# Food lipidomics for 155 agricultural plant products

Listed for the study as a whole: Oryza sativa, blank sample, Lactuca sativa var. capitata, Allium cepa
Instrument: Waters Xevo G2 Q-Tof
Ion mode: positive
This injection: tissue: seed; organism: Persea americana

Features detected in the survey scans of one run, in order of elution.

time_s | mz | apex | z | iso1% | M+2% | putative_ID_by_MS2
130 | 566.380 | 1.9e5 | 1 | 32 | 8 |
130 | 313.272 | 1.0e5 | 1 | 21 | - |
130 | 368.278 | 1.2e4 | - | - | - |
130 | 235.240 | 7.2e3 | - | - | - |
130 | 179.179 | 1.9e3 | - | - | - |
132 | 321.277 | 5.8e4 | - | - | - |
132 | 428.300 | 3.9e4 | - | - | - |
132 | 351.253 | 1.7e4 | 1 | 23 | - |
132 | 263.236 | 7.6e3 | - | - | - |
134 | 301.252 | 1.6e6 | 1 | 22 | - | C21H33O+
134 | 319.262 | 3.1e5 | 1 | 23 | - | C21H35O2+
134 | 379.283 | 2.4e5 | 1 | 27 | 4 |
134 | 361.273 | 2.0e5 | 1 | 28 | - | C23H37O3+
134 | 219.210 | 9.5e4 | 1 | 17 | - |
134 | 283.241 | 7.9e4 | 1 | 24 | - |
134 | 401.265 | 7.0e4 | 1 | 28 | - |
134 | 245.226 | 4.7e4 | 1 | 17 | - |
134 | 165.127 | 2.6e4 | - | - | - |
134 | 205.159 | 2.1e4 | 1 | 18 | - |
134 | 183.138 | 1.6e4 | - | - | - |
134 | 343.262 | 1.4e4 | - | - | - |
134 | 135.117 | 1.4e4 | - | - | - |
134 | 223.169 | 1.3e4 | - | - | - |
134 | 187.148 | 9.8e3 | 1 | 9 | - |
134 | 175.147 | 9.2e3 | - | - | - |
134 | 149.133 | 8.2e3 | - | - | - |
134 | 201.163 | 8.2e3 | - | - | - |
134 | 189.164 | 7.1e3 | 1 | 12 | - |
134 | 147.117 | 6.1e3 | - | - | - |
134 | 189.128 | 6.0e3 | - | - | - |
134 | 199.148 | 5.4e3 | - | - | - |
134 | 231.211 | 5.4e3 | - | - | - |
134 | 179.143 | 5.2e3 | - | - | - |
134 | 163.149 | 4.9e3 | 1 | 15 | - |
134 | 410.327 | 4.9e3 | - | - | - |
134 | 243.211 | 4.8e3 | - | - | - |
134 | 177.128 | 4.8e3 | - | - | - |
134 | 217.195 | 4.5e3 | - | - | - |
134 | 163.112 | 4.3e3 | - | - | - |
134 | 203.179 | 4.2e3 | - | - | - |
134 | 151.113 | 4.2e3 | - | - | - |
134 | 213.163 | 4.0e3 | - | - | - |
134 | 171.117 | 3.8e3 | - | - | - |
134 | 191.144 | 3.8e3 | - | - | - |
134 | 161.132 | 3.8e3 | - | - | - |
134 | 149.098 | 3.5e3 | - | - | - |
134 | 159.117 | 3.3e3 | - | - | - |
134 | 424.345 | 2.9e3 | - | - | - |
134 | 131.086 | 2.5e3 | - | - | - |
136 | 297.278 | 6.7e4 | 1 | 20 | - |
136 | 396.310 | 4.0e4 | - | - | - |
136 | 303.264 | 3.6e4 | - | - | - |
136 | 273.259 | 7.1e3 | - | - | - |
136 | 133.102 | 3.8e3 | - | - | - |
138 | 414.321 | 1.3e4 | - | - | - |
141 | 372.311 | 1.4e4 | - | - | - |
143 | 339.289 | 2.3e5 | - | - | - |
143 | 313.274 | 4.4e4 | - | - | - |
143 | 357.300 | 1.3e4 | - | - | - |
143 | 113.061 | 9.0e3 | - | - | - |
145 | 303.268 | 1.2e6 | 1 | 22 | - |
145 | 321.279 | 3.2e5 | 1 | 24 | - |
145 | 398.326 | 1.7e5 | 1 | 28 | 5 |
145 | 285.258 | 1.1e5 | 1 | 23 | - |
145 | 403.282 | 5.1e4 | 1 | 27 | 10 |
145 | 430.316 | 3.9e4 | - | - | - |
145 | 247.242 | 3.2e4 | 1 | 21 | - |
145 | 177.128 | 1.1e4 | 1 | 16 | - |
145 | 345.279 | 8.3e3 | - | - | - |
145 | 265.254 | 7.2e3 | - | - | - |
145 | 145.102 | 4.8e3 | - | - | - |
145 | 201.165 | 4.2e3 | - | - | - |
145 | 173.133 | 4.1e3 | - | - | - |
145 | 159.117 | 3.4e3 | - | - | - |
145 | 109.102 | 3.1e3 | 1 | 9 | - |
145 | 137.098 | 2.6e3 | - | - | - |
145 | 215.180 | 2.5e3 | - | - | - |
145 | 229.198 | 1.9e3 | - | - | - |
147 | 277.253 | 1.8e6 | 1 | 21 | - | C19H33O+
147 | 295.263 | 5.2e5 | 1 | 20 | - |
147 | 355.284 | 1.6e5 | 1 | 25 | - | C21H39O4+
147 | 305.282 | 8.9e4 | - | - | - |
147 | 337.274 | 6.9e4 | 1 | 23 | - |
147 | 365.305 | 4.6e4 | 1 | 32 | - |
147 | 377.266 | 4.0e4 | 1 | 23 | - |
147 | 287.272 | 2.1e4 | 1 | 20 | - |
147 | 121.102 | 1.3e4 | 1 | 10 | - |
147 | 181.123 | 1.1e4 | - | - | - |
147 | 731.541 | 9.3e3 | - | - | - |
147 | 299.294 | 6.4e3 | - | - | - |
147 | 347.295 | 4.2e3 | - | - | - |
147 | 189.165 | 3.8e3 | - | - | - |
147 | 203.182 | 3.3e3 | - | - | - |
147 | 147.118 | 3.1e3 | - | - | - |
147 | 757.560 | 3.1e3 | - | - | - |
147 | 177.165 | 2.9e3 | - | - | - |
147 | 191.181 | 2.9e3 | - | - | - |
147 | 205.195 | 2.7e3 | - | - | - |
147 | 161.135 | 2.7e3 | - | - | - |
147 | 386.326 | 2.2e3 | - | - | - |
147 | 221.189 | 2.1e3 | - | - | - |
149 | 261.258 | 1.3e5 | 1 | 22 | - |
149 | 353.269 | 3.8e4 | - | - | - |
149 | 370.295 | 3.7e4 | - | - | - |
149 | 165.165 | 4.7e3 | 1 | 12 | - |
149 | 263.268 | 4.0e3 | - | - | - |
149 | 179.180 | 3.6e3 | - | - | - |
149 | 734.561 | 3.2e3 | - | - | - |
149 | 283.245 | 2.1e3 | - | - | - |
149 | 358.292 | 2.1e3 | - | - | - |
151 | 309.244 | 5.0e3 | - | - | - |
151 | 735.570 | 4.9e3 | - | - | - |
151 | 759.571 | 3.3e3 | - | - | - |
153 | 381.300 | 1.7e5 | 1 | 28 | 4 |
153 | 363.289 | 9.7e4 | 1 | 27 | - |
153 | 207.175 | 6.1e3 | - | - | - |
153 | 412.344 | 5.0e3 | - | - | - |
153 | 419.256 | 4.2e3 | - | - | - |
153 | 239.202 | 3.0e3 | - | - | - |
153 | 221.228 | 3.0e3 | - | - | - |
156 | 299.238 | 3.2e3 | - | - | - |
156 | 289.283 | 2.0e3 | - | - | - |
158 | 279.269 | 6.0e5 | 1 | 20 | - |
158 | 297.279 | 1.2e5 | 1 | 23 | - |
160 | 341.305 | 5.0e5 | 1 | 23 | 3 | C21H41O3+
160 | 281.284 | 5.2e4 | - | - | - |
160 | 440.338 | 4.5e4 | 1 | 30 | - |
160 | 263.274 | 2.5e4 | - | - | - |
160 | 416.338 | 1.5e4 | 1 | 22 | - |
160 | 442.352 | 1.1e4 | - | - | - |
160 | 407.315 | 1.0e4 | 1 | 26 | - |
160 | 137.134 | 5.6e3 | - | - | - |
160 | 111.118 | 5.4e3 | - | - | - |
160 | 123.118 | 5.2e3 | - | - | - |
160 | 109.103 | 3.8e3 | - | - | - |
160 | 125.134 | 2.8e3 | - | - | - |
160 | 358.309 | 1.9e3 | - | - | - |
162 | 414.321 | 1.6e4 | 1 | 25 | - |
162 | 329.285 | 3.8e3 | - | - | - |
162 | 337.274 | 3.7e3 | - | - | - |
162 | 394.296 | 3.4e3 | - | - | - |
162 | 151.149 | 2.4e3 | - | - | - |
164 | 305.284 | 5.3e5 | 1 | 22 | - |
164 | 323.295 | 1.0e5 | 1 | 8 | - |
164 | 400.342 | 4.5e4 | - | - | - | C23H46NO4+
164 | 405.298 | 3.2e4 | 1 | 29 | - |
164 | 324.298 | 2.2e4 | - | - | - |
164 | 383.317 | 1.6e4 | - | - | - |
164 | 428.376 | 2.1e3 | - | - | - |
166 | 367.320 | 8.1e4 | 1 | 24 | - |
166 | 289.289 | 1.1e4 | 1 | 20 | - |
166 | 325.309 | 1.0e4 | - | - | - |
168 | 363.288 | 2.6e3 | - | - | - |
169 | 319.262 | 2.0e3 | - | - | - |
170 | 341.305 | 6.9e4 | 1 | 22 | 3 |
170 | 418.352 | 2.1e4 | 1 | 25 | - | C23H48NO5+
170 | 277.252 | 1.1e4 | - | - | - |
170 | 349.312 | 5.2e3 | 1 | 33 | - |
170 | 396.311 | 4.8e3 | 1 | 25 | - |
170 | 228.197 | 4.2e3 | - | - | - |
170 | 423.308 | 3.4e3 | 1 | 27 | - |
170 | 432.366 | 2.9e3 | - | - | - |
170 | 460.396 | 2.5e3 | - | - | - |
172 | 670.467 | 8.4e3 | 1 | 40 | - |
172 | 295.264 | 5.6e3 | - | - | - |
172 | 279.269 | 4.6e3 | - | - | - |
172 | 635.437 | 3.2e3 | - | - | - |
173 | 383.316 | 3.3e4 | 1 | 29 | 5 |
173 | 405.296 | 9.3e3 | - | - | - |
173 | 401.323 | 7.8e3 | - | - | - |
173 | 291.234 | 2.4e3 | - | - | - |
175 | 305.284 | 1.1e5 | 1 | 25 | - |
175 | 323.294 | 3.0e4 | - | - | - |
175 | 365.305 | 7.6e3 | - | - | - |
175 | 398.325 | 5.5e3 | - | - | - |
175 | 301.253 | 2.0e3 | - | - | - |
176 | 367.321 | 3.5e4 | 1 | 15 | - |
176 | 289.290 | 1.6e4 | 1 | 23 | - |
176 | 407.312 | 8.1e3 | - | - | - |
176 | 444.367 | 2.3e3 | - | - | - |
178 | 458.349 | 1.7e4 | 1 | 30 | 4 |
178 | 381.301 | 6.7e3 | 1 | 16 | - |
178 | 409.330 | 3.2e3 | 1 | 25 | - |
178 | 442.359 | 2.2e3 | - | - | - |
179 | 331.300 | 1.0e4 | 1 | 26 | - |
179 | 646.470 | 4.3e3 | 1 | 63 | - |
180 | 315.305 | 3.1e3 | - | - | - |
180 | 712.477 | 2.9e3 | 1 | 46 | - |
180 | 317.248 | 2.4e3 | - | - | - |
181 | 393.336 | 3.5e3 | - | - | - |
185 | 307.299 | 7.1e3 | 1 | 22 | - |
186 | 672.483 | 4.4e3 | 1 | 41 | 18 |
186 | 673.485 | 2.3e3 | - | - | - |
186 | 688.481 | 2.1e3 | - | - | - |
187 | 391.284 | 3.3e4 | 1 | 29 | 5 |
187 | 369.336 | 1.7e4 | 1 | 27 | - |
187 | 149.023 | 1.0e4 | 1 | 8 | - |
187 | 167.034 | 5.1e3 | 1 | 10 | - |
187 | 279.159 | 5.0e3 | 1 | 22 | - |
187 | 409.330 | 3.9e3 | - | - | - |
